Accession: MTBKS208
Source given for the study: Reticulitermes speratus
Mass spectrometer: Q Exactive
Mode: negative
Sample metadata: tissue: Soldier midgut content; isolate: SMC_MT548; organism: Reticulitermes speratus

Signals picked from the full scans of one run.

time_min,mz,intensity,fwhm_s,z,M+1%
50.54,427.960,1.3e4,25,-,-
50.58,399.884,1.7e4,11,-,-
50.58,307.936,1.4e4,29,-,-
50.61,487.809,1.3e4,16,-,-
50.67,236.929,2.0e4,23,-,-
50.70,468.014,1.4e4,102,-,-
50.73,424.817,1.6e4,119,-,-
50.81,399.926,1.6e4,14,-,-
50.87,568.217,1.3e4,26,-,-
50.87,698.909,1.3e4,40,-,-
50.87,479.741,1.3e4,45,-,-
50.90,373.978,2.6e4,128,-,-
50.90,490.285,1.8e4,70,-,-
50.90,321.907,1.5e4,8,-,-
50.90,457.783,1.5e4,91,-,-
50.97,231.005,1.5e4,28,-,-
51.07,395.129,1.2e4,49,-,-
51.14,520.775,1.5e4,167,-,-
51.17,324.964,1.3e4,98,-,-
51.17,253.144,1.3e4,38,-,-
51.20,521.772,3.4e4,14,-,-
51.20,404.845,3.3e4,9,-,-
51.20,486.785,3.2e4,9,-,-
51.20,537.746,3.1e4,7,-,-
51.20,340.853,3.0e4,7,-,-
51.20,274.890,2.9e4,29,-,-
51.20,308.857,2.8e4,7,-,-
51.20,611.715,2.6e4,13,-,-
51.20,395.907,2.5e4,18,-,-
51.20,363.918,2.0e4,8,-,-
51.20,523.772,2.0e4,18,-,-
51.20,331.932,1.9e4,42,-,-
51.20,504.780,1.9e4,16,-,-
51.20,451.790,1.7e4,18,-,-
51.20,406.845,1.6e4,18,-,-
51.20,424.929,1.5e4,62,-,-
51.20,263.865,1.3e4,11,-,-
51.23,535.226,1.5e4,40,-,-
51.23,475.985,1.4e4,104,-,-
51.23,521.215,1.3e4,9,-,-
51.38,261.851,2.1e4,22,-,-
51.38,298.940,1.3e4,70,-,-
51.38,331.978,1.3e4,130,-,-
51.41,326.829,3.0e4,15,-,-
51.41,469.925,2.3e4,11,-,-
51.41,401.924,1.8e4,33,-,-
51.41,466.793,1.7e4,13,-,-
51.41,427.879,1.2e4,58,-,-
51.48,487.971,1.6e4,37,-,-
51.48,391.817,1.6e4,111,-,-
51.48,544.806,1.3e4,39,-,-
51.51,459.804,1.3e4,24,-,-
51.54,515.786,1.4e4,50,-,-
51.60,450.866,1.6e4,49,-,-
51.60,631.850,1.5e4,20,-,-
51.63,356.830,3.2e4,269,-,-
51.65,434.892,1.4e4,74,-,-
51.69,350.910,3.2e4,8,-,-
51.69,340.854,3.0e4,10,-,-
51.69,375.842,2.8e4,54,-,-
51.69,515.770,1.4e4,13,-,-
51.72,420.985,2.4e4,34,-,-
51.72,340.202,1.6e4,68,-,-
51.72,617.711,1.5e4,37,-,-
51.72,496.046,1.5e4,28,-,-
51.72,644.714,1.4e4,21,-,-
51.72,350.929,1.3e4,26,-,-
51.72,362.971,1.3e4,35,-,-
51.76,553.839,1.8e4,9,-,-
51.79,343.044,1.7e4,206,-,-
51.81,744.669,1.4e4,54,-,-
51.85,574.823,1.8e4,19,-,-
51.85,369.843,1.2e4,79,-,-
51.88,416.025,1.3e4,28,-,-
51.91,328.983,1.4e4,75,-,-
51.91,535.225,1.3e4,22,-,-
51.91,395.942,1.3e4,36,-,-
51.91,475.945,1.2e4,30,-,-
51.97,482.788,3.1e4,13,-,-
51.97,537.746,2.2e4,13,-,-
51.97,399.884,1.3e4,30,-,-
52.00,502.760,1.7e4,15,-,-
52.04,431.995,1.4e4,207,-,-
52.07,379.935,1.3e4,52,-,-
52.09,334.955,1.5e4,124,-,-
52.09,344.877,1.2e4,56,-,-
52.12,506.076,1.4e4,53,-,-
52.16,409.035,1.6e4,19,-,-
52.29,484.788,3.2e4,13,-,-
52.29,350.910,2.5e4,22,-,-
52.29,515.771,1.3e4,17,-,-
52.32,406.845,1.4e4,19,-,-
52.32,502.760,1.3e4,35,-,-
52.41,318.966,1.3e4,77,-,-
52.44,523.772,1.5e4,42,-,-
52.44,244.985,1.5e4,23,-,-
52.47,468.014,1.7e4,81,-,-
52.47,491.261,1.6e4,83,-,-
52.51,431.995,1.8e4,37,-,-
52.51,482.837,1.5e4,70,-,-
52.55,295.043,1.8e4,53,-,-
52.55,488.754,1.7e4,68,-,-
52.58,574.823,1.4e4,33,-,-
52.58,481.790,1.4e4,17,-,-
52.58,469.925,1.3e4,46,-,-
52.61,424.817,1.3e4,23,-,-
52.64,248.960,1.4e4,43,-,-
52.70,278.987,1.7e4,179,-,-
52.77,395.926,1.7e4,52,-,-
52.77,350.929,1.2e4,41,-,-
52.80,475.945,1.3e4,13,-,-
52.83,351.867,1.2e4,39,-,-
52.86,340.853,3.1e4,13,-,-
52.86,532.287,2.5e4,74,-,-
52.86,486.786,2.5e4,10,-,-
52.86,308.857,2.2e4,13,-,-
52.86,588.853,1.5e4,62,-,-
52.86,553.837,1.4e4,33,-,-
52.86,466.792,1.3e4,33,-,-
52.86,451.790,1.3e4,23,-,-
52.90,297.827,3.1e4,12,-,-
52.90,395.908,2.9e4,13,-,-
52.90,334.863,2.8e4,10,-,-
52.90,326.829,2.6e4,13,-,-
52.90,321.907,2.5e4,19,-,-
52.90,644.713,2.4e4,8,-,-
52.90,375.842,2.3e4,13,-,-
52.90,535.225,2.0e4,26,-,-
52.90,544.806,1.9e4,8,-,-
52.90,515.771,1.8e4,33,-,-
52.90,488.785,1.7e4,26,-,-
52.90,382.882,1.7e4,42,-,-
52.90,339.838,1.6e4,100,-,-
52.90,553.887,1.5e4,15,-,-
52.90,279.954,1.4e4,45,-,-
52.96,506.075,1.7e4,26,-,-
52.96,334.955,1.4e4,30,-,-
52.96,381.999,1.4e4,206,-,-
52.99,500.175,1.8e4,26,-,-
53.02,464.029,1.3e4,16,-,-
53.06,380.957,1.7e4,68,-,-
53.06,504.778,1.5e4,15,-,-
53.09,728.695,1.7e4,18,-,-
53.13,434.892,1.7e4,18,-,-
53.13,569.888,1.4e4,18,-,-
53.16,325.993,2.1e4,47,-,-
53.16,466.793,2.0e4,14,-,-
53.16,523.773,1.4e4,16,-,-
53.16,424.929,1.4e4,39,-,-
53.16,416.025,1.4e4,58,-,-
53.16,263.866,1.3e4,63,-,-
53.20,482.788,2.6e4,18,-,-
53.20,537.746,2.6e4,18,-,-
53.20,553.887,1.7e4,16,-,-
53.20,646.713,1.6e4,57,-,-
53.20,441.785,1.4e4,67,-,-
53.20,491.261,1.4e4,39,-,-
53.20,512.792,1.3e4,17,-,-
53.23,642.283,1.8e4,33,-,-
53.26,377.843,1.3e4,28,-,-
53.26,328.956,1.2e4,43,-,-
53.30,326.846,1.4e4,43,-,-
53.33,614.714,1.8e4,16,-,-
53.33,340.202,1.4e4,64,-,-
53.35,543.798,1.4e4,27,-,-
53.39,469.925,2.0e4,119,-,-
53.39,341.113,1.2e4,37,-,-
53.42,434.891,1.5e4,12,-,-
53.45,572.886,1.4e4,31,-,-
53.45,278.902,1.3e4,28,-,-
53.49,381.858,1.3e4,35,-,-
53.52,297.868,1.8e4,13,-,-
53.58,454.976,1.5e4,19,-,-
53.58,378.777,1.2e4,43,-,-
53.61,556.839,1.5e4,41,-,-
53.61,340.202,1.5e4,17,-,-
53.61,475.985,1.4e4,170,-,-
53.65,482.838,1.5e4,36,-,-
53.65,253.954,1.3e4,23,-,-
53.65,350.929,1.3e4,14,-,-
53.68,351.867,1.5e4,65,-,-
53.68,521.773,1.2e4,25,-,-
53.74,484.788,3.3e4,11,-,-
53.74,482.788,2.0e4,10,-,-
53.74,427.879,1.8e4,57,-,-
53.74,308.858,1.8e4,11,-,-
53.74,488.754,1.7e4,44,-,-
53.74,326.001,1.4e4,28,-,-
53.74,537.747,1.4e4,38,-,-
53.74,569.888,1.3e4,32,-,-
53.81,551.745,1.4e4,53,-,-
53.84,346.864,1.2e4,17,-,-
53.87,434.818,1.8e4,38,-,-
53.98,484.789,3.1e4,12,-,-
53.98,290.853,1.6e4,104,-,-
53.98,326.846,1.4e4,54,-,-
53.98,509.796,1.4e4,14,-,-
54.01,311.973,1.9e4,14,-,-
54.01,397.908,1.7e4,52,-,-
54.01,438.928,1.5e4,68,-,-
54.01,318.965,1.3e4,34,-,-
54.04,539.747,1.6e4,26,-,-
54.04,326.829,1.3e4,30,-,-
54.07,391.817,2.1e4,42,-,-
54.07,350.929,1.8e4,30,-,-
54.07,324.964,1.4e4,118,-,-
54.10,293.176,3.2e4,62,-,-
54.10,357.977,2.1e4,63,-,-
54.10,584.744,2.0e4,34,-,-
54.10,237.930,1.8e4,21,-,-
54.10,520.775,1.8e4,42,-,-
54.10,376.963,1.7e4,76,-,-
54.10,544.806,1.7e4,58,-,-
54.10,507.797,1.2e4,20,-,-
54.10,495.790,1.2e4,35,-,-
54.14,521.772,1.6e4,28,-,-
54.14,309.894,1.5e4,110,-,-
54.14,339.857,1.2e4,27,-,-
54.21,334.863,2.6e4,40,-,-
54.21,653.314,2.0e4,55,-,-
54.21,431.995,1.6e4,40,-,-
54.21,350.910,1.5e4,39,-,-
54.21,506.076,1.3e4,48,-,-
54.25,358.850,1.3e4,20,-,-
54.28,659.715,1.7e4,16,-,-
54.28,610.264,1.3e4,41,-,-
54.28,484.834,1.2e4,18,-,-
54.34,587.855,1.4e4,20,-,-
54.34,399.926,1.3e4,22,-,-
54.34,525.842,1.3e4,20,-,-
54.38,411.952,1.9e4,33,-,-
54.38,339.915,1.3e4,18,-,-
54.41,537.747,1.3e4,17,-,-
54.44,495.050,1.9e4,32,-,-
54.44,588.854,1.8e4,62,-,-
54.44,777.634,1.5e4,14,-,-
54.44,441.973,1.4e4,22,-,-
54.44,230.985,1.3e4,82,-,-
54.51,416.025,1.5e4,41,-,-
54.55,326.187,2.5e4,142,-,-
54.55,364.869,1.8e4,35,-,-
54.55,523.771,1.3e4,20,-,-
54.55,642.284,1.2e4,15,-,-
54.59,556.839,1.9e4,50,-,-
54.59,553.886,1.6e4,28,-,-
54.59,348.984,1.4e4,13,-,-
54.62,504.801,1.5e4,49,-,-
54.62,281.003,1.2e4,74,-,-
54.65,297.868,1.9e4,154,-,-
54.65,333.939,1.5e4,14,-,-
54.65,621.729,1.4e4,27,-,-
54.65,434.035,1.3e4,32,-,-
54.68,480.988,3.1e4,105,-,-
54.68,453.003,1.5e4,26,-,-
54.68,262.858,1.3e4,35,-,-
54.72,316.908,1.8e4,29,-,-
54.72,459.781,1.6e4,74,-,-
54.72,365.884,1.4e4,30,-,-
54.72,320.886,1.3e4,61,-,-
54.75,504.779,1.5e4,104,-,-
54.75,569.888,1.3e4,43,-,-
54.78,468.014,1.6e4,86,-,-
54.82,535.225,1.9e4,55,-,-
54.82,344.945,1.3e4,29,-,-
54.85,428.823,2.7e4,18,-,-
54.85,401.043,2.4e4,53,-,-
54.85,399.927,2.2e4,18,-,-
54.85,430.894,1.7e4,107,-,-
54.85,486.770,1.6e4,22,-,-
54.85,641.792,1.6e4,35,-,-
54.85,502.082,1.3e4,18,-,-
54.85,281.002,1.3e4,40,-,-
54.89,503.780,1.6e4,23,-,-
54.93,300.004,1.4e4,33,-,-
54.96,588.853,1.9e4,70,-,-
54.96,343.045,1.4e4,20,-,-
54.99,229.920,1.9e4,18,-,-
54.99,521.772,1.8e4,19,-,-
54.99,471.835,1.4e4,21,-,-
55.02,613.715,2.4e4,78,-,-
55.02,659.714,1.8e4,48,-,-
55.02,231.917,1.6e4,77,-,-
55.02,230.985,1.3e4,12,-,-
55.05,340.853,2.9e4,19,-,-
55.05,334.863,2.7e4,183,-,-
55.05,537.746,2.3e4,23,-,-
55.05,646.713,2.1e4,54,-,-
55.05,486.787,2.0e4,45,-,-
55.05,326.829,2.0e4,29,-,-
55.05,391.817,1.9e4,16,-,-
55.05,644.714,1.6e4,11,-,-
55.05,263.865,1.5e4,47,-,-
55.05,495.050,1.5e4,25,-,-
55.09,488.754,2.2e4,144,-,-
55.09,551.745,2.1e4,95,-,-
55.09,411.952,2.0e4,46,-,-
55.09,350.929,1.4e4,16,-,-
55.09,326.846,1.2e4,31,-,-
55.13,261.892,3.4e4,288,-,-
55.13,434.892,1.4e4,23,-,-
55.13,244.985,1.3e4,123,-,-
55.16,569.888,2.3e4,58,-,-
55.16,728.695,2.3e4,31,-,-
55.16,340.859,1.8e4,48,-,-
55.16,506.076,1.8e4,58,-,-
55.16,356.059,1.5e4,27,-,-
55.20,572.886,1.8e4,102,-,-
55.20,340.202,1.5e4,113,-,-
55.20,517.773,1.5e4,33,-,-
55.23,468.014,1.8e4,103,-,-
55.27,397.908,1.8e4,12,-,-
55.27,476.082,1.6e4,17,-,-
55.27,260.915,1.3e4,14,-,-
55.30,261.850,2.5e4,151,-,-
55.30,299.865,2.1e4,101,-,-
55.33,515.770,1.8e4,69,-,-
55.33,431.995,1.7e4,84,-,-
55.33,504.779,1.4e4,13,-,-
55.33,257.051,1.3e4,27,-,-
55.37,360.989,1.4e4,29,-,-
55.40,441.929,2.9e4,33,-,-
55.40,521.771,1.7e4,13,-,-
55.40,253.144,1.4e4,58,-,-
55.44,427.879,2.6e4,62,-,-
55.44,469.925,2.3e4,84,-,-
55.44,654.718,1.6e4,41,-,-
55.44,503.781,1.4e4,13,-,-
55.51,504.801,1.7e4,31,-,-
55.51,274.858,1.3e4,21,-,-
55.51,457.913,1.3e4,17,-,-
55.54,483.794,1.5e4,25,-,-
55.58,340.854,2.6e4,64,-,-
55.58,324.964,1.3e4,72,-,-
55.58,364.869,1.3e4,56,-,-
55.58,459.805,1.2e4,19,-,-
55.61,507.796,1.7e4,82,-,-
55.61,325.959,1.7e4,47,-,-
55.61,351.867,1.3e4,17,-,-
55.65,512.792,1.7e4,62,-,-
55.65,539.746,1.5e4,15,-,-
55.68,430.894,2.1e4,74,-,-
55.68,537.747,1.5e4,8,-,-
55.68,278.987,1.4e4,49,-,-
55.68,322.963,1.3e4,25,-,-
55.72,395.926,3.1e4,23,-,-
55.72,263.889,3.0e4,16,-,-
55.72,453.004,2.1e4,26,-,-
55.72,350.929,1.9e4,29,-,-
55.75,495.790,2.4e4,78,-,-
55.75,525.842,1.4e4,21,-,-
55.75,343.053,1.3e4,14,-,-
55.78,777.635,1.8e4,58,-,-
55.78,535.225,1.5e4,17,-,-
55.82,616.712,1.8e4,24,-,-
55.82,286.936,1.2e4,23,-,-
55.85,503.779,1.5e4,19,-,-
55.85,326.846,1.4e4,31,-,-
55.85,323.000,1.3e4,47,-,-
55.89,369.843,2.5e4,264,-,-
55.89,274.858,1.8e4,20,-,-
55.89,343.044,1.6e4,42,-,-
55.89,515.769,1.6e4,20,-,-
55.89,471.835,1.3e4,25,-,-
55.92,273.892,1.5e4,25,-,-
55.92,452.293,1.4e4,12,-,-
55.95,237.929,2.1e4,35,-,-
55.99,438.928,2.2e4,102,-,-
55.99,333.939,1.6e4,34,-,-
55.99,356.876,1.3e4,28,-,-
56.02,657.714,2.0e4,78,-,-
56.02,340.011,1.4e4,43,-,-
56.02,582.713,1.3e4,16,-,-
56.02,537.747,1.3e4,12,-,-
56.05,466.792,1.8e4,25,-,-
56.05,894.562,1.5e4,38,-,-
56.05,475.985,1.3e4,23,-,-
56.12,265.147,2.3e4,86,-,-
56.12,614.714,2.1e4,37,-,-
56.12,356.830,2.0e4,32,-,-
56.12,441.785,2.0e4,82,-,-
56.12,504.801,1.9e4,17,-,-
56.16,584.743,2.1e4,62,-,-
56.16,229.936,1.8e4,27,-,-
56.16,372.007,1.4e4,78,-,-
56.23,382.058,3.2e4,104,-,-
56.23,307.897,2.6e4,119,-,-
56.23,342.877,2.1e4,95,-,-
56.23,248.921,2.1e4,64,-,-
56.23,434.891,1.8e4,62,-,-
56.23,460.035,1.7e4,29,-,-
56.23,506.076,1.7e4,39,-,-
56.23,517.773,1.7e4,44,-,-
56.23,304.869,1.7e4,37,-,-
56.23,323.000,1.6e4,43,-,-
56.23,486.770,1.6e4,62,-,-
56.26,450.866,2.6e4,113,-,-
56.26,348.895,1.9e4,11,-,-
56.26,308.857,1.6e4,15,-,-
56.26,356.059,1.3e4,29,-,-
56.30,314.969,2.3e4,60,-,-
